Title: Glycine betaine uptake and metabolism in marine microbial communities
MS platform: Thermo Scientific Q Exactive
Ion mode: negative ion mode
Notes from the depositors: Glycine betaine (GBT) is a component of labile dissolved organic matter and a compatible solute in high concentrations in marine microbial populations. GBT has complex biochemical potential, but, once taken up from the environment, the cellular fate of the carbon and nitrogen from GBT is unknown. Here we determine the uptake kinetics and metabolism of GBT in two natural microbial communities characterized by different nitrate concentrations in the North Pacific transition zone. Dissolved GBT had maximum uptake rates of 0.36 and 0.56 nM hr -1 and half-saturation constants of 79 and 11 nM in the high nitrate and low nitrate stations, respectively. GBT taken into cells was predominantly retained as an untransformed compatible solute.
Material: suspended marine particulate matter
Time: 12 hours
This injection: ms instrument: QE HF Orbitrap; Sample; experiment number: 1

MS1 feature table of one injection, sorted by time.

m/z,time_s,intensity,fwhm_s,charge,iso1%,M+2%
133.0510,60,3.5e5,12,-,-,-
130.0401,60,3.1e5,17,-,-,-
118.0400,60,2.7e5,19,-,-,-
228.0621,60,2.1e5,7,-,-,-
63.9995,60,1.5e5,7,-,-,-
146.0239,61,1.2e5,9,-,-,-
112.9845,61,8.7e4,9,-,-,-
61.0049,63,2.4e5,18,-,-,-
76.9688,63,1.5e5,56,-,-,-
61.0065,64,2.1e5,9,-,-,-
115.0026,64,1.5e5,18,-,-,-
228.0583,66,1.7e5,5,-,-,-
115.0391,67,1.2e5,23,-,-,-
96.9590,68,1.3e5,7,-,-,-
180.9575,69,9.9e4,10,-,-,-
228.0553,70,2.0e5,6,-,-,-
60.9566,72,3.4e5,23,-,-,-
60.9668,73,4.4e5,5,-,-,-
146.9652,74,1.4e5,22,-,-,-
145.0511,75,4.7e5,4,-,-,-
159.0669,75,2.2e5,9,-,-,-
129.0912,75,1.5e5,50,-,-,-
198.0781,75,1.3e5,12,-,-,-
141.0005,75,9.8e4,4,-,-,-
131.0355,76,3.3e5,5,-,-,-
118.0400,76,2.7e5,11,-,-,-
228.0513,78,2.0e5,13,-,-,-
325.1844,78,1.5e5,9,-,-,-
150.0664,78,2.6e5,10,-,-,-
114.0186,78,2.0e5,15,-,-,-
138.0664,78,2.0e5,10,-,-,-
96.0080,78,1.7e5,11,-,-,-
239.1400,79,1.5e5,59,-,-,-
68.0130,80,5.2e5,8,-,-,-
120.0557,80,4.7e5,9,-,-,-
82.0287,80,4.5e5,9,-,-,-
136.0507,80,4.1e5,7,-,-,-
81.0446,80,3.9e5,9,-,-,-
105.0447,80,3.8e5,10,-,-,-
133.0510,80,3.7e5,9,-,-,-
134.0351,80,3.4e5,9,-,-,-
95.0240,80,3.2e5,8,-,-,-
99.0189,80,3.1e5,7,-,-,-
148.0508,80,3.1e5,15,-,-,-
171.0669,80,2.9e5,10,-,-,-
110.0349,80,2.8e5,6,-,-,-
122.0349,80,2.7e5,9,-,-,-
147.0667,80,2.7e5,9,-,-,-
163.0618,80,2.7e5,9,-,-,-
124.0506,80,2.7e5,8,-,-,-
186.0780,80,2.7e5,9,-,-,-
107.0240,80,2.4e5,9,-,-,-
175.0619,80,1.7e5,10,-,-,-
162.0666,80,1.2e5,7,-,-,-
334.8963,81,9.7e4,9,-,-,-
60.9667,83,2.0e5,9,-,-,-
61.0049,84,2.6e5,8,-,-,-
74.9927,84,2.0e5,25,-,-,-
87.0077,87,1.1e5,9,-,-,-
336.3278,88,1.3e5,18,-,-,-
166.9569,88,1.2e5,23,-,-,-
146.0239,89,1.1e5,34,-,-,-
165.0187,89,9.9e4,14,-,-,-
110.0349,90,1.7e5,11,-,-,-
227.2016,91,1.4e5,70,-,-,-
281.2490,91,1.4e5,11,-,-,-
96.0080,93,1.4e5,26,-,-,-
178.9023,93,1.3e5,29,-,-,-
111.0553,94,1.6e5,11,-,-,-
68.0130,95,2.5e5,11,-,-,-
99.0189,95,1.6e5,6,-,-,-
246.9300,95,1.3e5,24,-,-,-
138.0663,95,1.2e5,6,-,-,-
107.0433,96,2.1e5,18,-,-,-
112.9845,96,1.2e5,9,-,-,-
72.9920,96,1.1e5,9,-,-,-
146.9651,96,1.8e5,27,-,-,-
88.0029,98,8.5e4,10,-,-,-
336.3281,99,1.7e5,10,-,-,-
294.9040,99,1.5e5,35,-,-,-
334.8965,99,1.1e5,6,-,-,-
61.0172,101,2.0e5,7,-,-,-
101.0233,101,9.2e4,7,-,-,-
148.0508,102,3.9e5,5,-,-,-
120.0557,102,3.7e5,5,-,-,-
81.0446,102,3.5e5,4,-,-,-
99.0189,102,3.4e5,6,-,-,-
123.0554,102,3.3e5,7,-,-,-
163.0618,102,3.1e5,11,-,-,-
105.0447,102,3.0e5,9,-,-,-
134.0351,102,2.7e5,6,-,-,-
147.0668,102,2.6e5,7,-,-,-
95.0240,102,2.3e5,11,-,-,-
186.0780,102,2.2e5,7,-,-,-
114.0186,102,2.2e5,4,-,-,-
171.0669,102,2.0e5,14,-,-,-
130.0401,102,1.9e5,13,-,-,-
265.1483,104,5.1e5,7,-,-,-
184.9838,104,2.4e5,5,-,-,-
60.9792,105,3.7e5,11,-,-,-
61.0271,105,3.1e5,34,-,-,-
129.0912,105,1.4e5,26,-,-,-
297.1532,105,1.2e5,6,-,-,-
311.1692,106,2.3e5,22,-,-,-
140.9646,106,7.1e4,8,-,-,-
228.0380,107,2.1e5,28,-,-,-
123.9011,107,1.2e5,26,-,-,-
141.0005,108,1.6e5,29,-,-,-
228.0323,110,2.4e5,12,-,-,-
241.1445,111,2.8e5,7,-,-,-
197.1543,111,2.1e5,9,-,-,-
133.0510,111,1.7e5,4,-,-,-
80.9156,111,1.0e5,10,-,-,-
371.0777,113,3.2e5,6,-,-,-
247.1704,113,5.0e5,8,1,27,-
60.9668,113,3.2e5,23,-,-,-
229.1445,114,2.5e5,9,-,-,-
309.1711,114,1.9e5,10,-,-,-
61.0171,114,1.8e5,9,-,-,-
123.9011,114,1.8e5,40,-,-,-
143.9148,114,8.9e4,10,-,-,-
105.9348,114,8.7e4,8,-,-,-
82.0399,115,4.6e5,5,-,-,-
92.0242,115,2.6e5,9,-,-,-
289.1813,115,2.1e5,6,-,-,-
227.2016,115,1.9e5,9,-,-,-
221.1546,115,1.3e5,6,-,-,-
99.0189,115,1.1e5,4,-,-,-
215.1651,116,3.9e5,9,-,-,-
333.2077,117,1.2e5,8,-,-,-
239.1401,117,1.1e5,5,-,-,-
201.1492,118,4.0e5,9,-,-,-
305.1762,119,1.3e5,6,-,-,-
112.9845,119,1.2e5,9,-,-,-
115.0391,119,1.1e5,16,-,-,-
401.0882,121,4.8e5,7,1,23,-
60.9571,121,2.4e5,13,-,-,-
61.0270,122,3.6e5,13,-,-,-
157.0512,123,5.4e5,7,-,-,-
123.0553,123,5.1e5,6,-,-,-
150.0665,123,4.7e5,7,-,-,-
136.0506,123,4.7e5,5,-,-,-
134.0351,123,4.6e5,4,-,-,-
148.0508,123,4.6e5,6,-,-,-
61.0095,124,2.0e5,14,-,-,-
212.1291,124,1.4e5,5,-,-,-
211.1337,124,1.3e5,11,-,-,-
209.1545,125,3.7e5,7,-,-,-
209.0945,125,2.3e5,6,-,-,-
217.1443,125,1.2e5,11,-,-,-
61.0039,126,3.9e5,17,-,-,-
180.9575,126,1.2e5,10,-,-,-
390.8479,127,2.5e5,7,-,-,-
178.8393,127,2.3e5,10,-,-,-
167.8770,127,1.8e5,10,-,-,-
96.0080,127,1.1e5,7,-,-,-
118.9259,127,8.7e4,5,-,-,-
178.8427,128,3.2e5,18,-,-,-
180.8395,128,3.1e5,12,-,-,-
392.8472,128,2.9e5,8,-,-,-
228.0304,128,2.1e5,15,-,-,-
381.8819,128,2.0e5,9,-,-,-
213.1494,128,1.5e5,18,-,-,-
169.8767,128,1.5e5,7,-,-,-
165.0400,128,1.5e5,7,-,-,-
187.0971,128,1.3e5,5,-,-,-
243.1967,128,1.0e5,5,-,-,-
82.0399,130,5.5e5,4,-,-,-
65.0134,130,4.9e5,6,-,-,-
82.0287,130,3.4e5,11,-,-,-
61.0170,130,2.6e5,22,-,-,-
99.0189,130,2.0e5,7,-,-,-
383.8817,130,2.0e5,7,-,-,-
185.1178,130,1.9e5,7,-,-,-
95.0240,130,1.8e5,7,-,-,-
100.0393,130,1.3e5,6,-,-,-
132.0557,131,5.3e5,6,-,-,-
165.0186,131,3.2e5,7,-,-,-
177.0916,131,1.8e5,8,-,-,-
60.9566,131,3.4e5,37,-,-,-
201.1493,131,1.9e5,6,-,-,-
155.1070,131,1.3e5,9,-,-,-
229.1809,132,1.8e5,6,-,-,-
336.3277,132,1.3e5,31,-,-,-
185.0274,133,1.3e5,4,-,-,-
154.0866,133,1.3e5,67,-,-,-
112.9845,134,4.8e5,8,-,-,-
199.1335,134,1.3e5,5,-,-,-
207.0117,135,3.6e5,6,-,-,-
222.7916,135,1.5e5,19,-,-,-
227.1289,135,1.2e5,9,-,-,-
294.9041,136,1.6e5,27,-,-,-
90.9702,137,1.6e5,11,-,-,-
155.0706,138,2.0e5,7,-,-,-
141.0912,140,1.3e5,5,-,-,-
201.1129,140,1.2e5,10,-,-,-
215.1649,141,3.6e5,7,-,-,-
185.1177,141,2.0e5,9,-,-,-
180.9575,141,1.1e5,7,-,-,-
168.1024,142,2.8e5,5,-,-,-
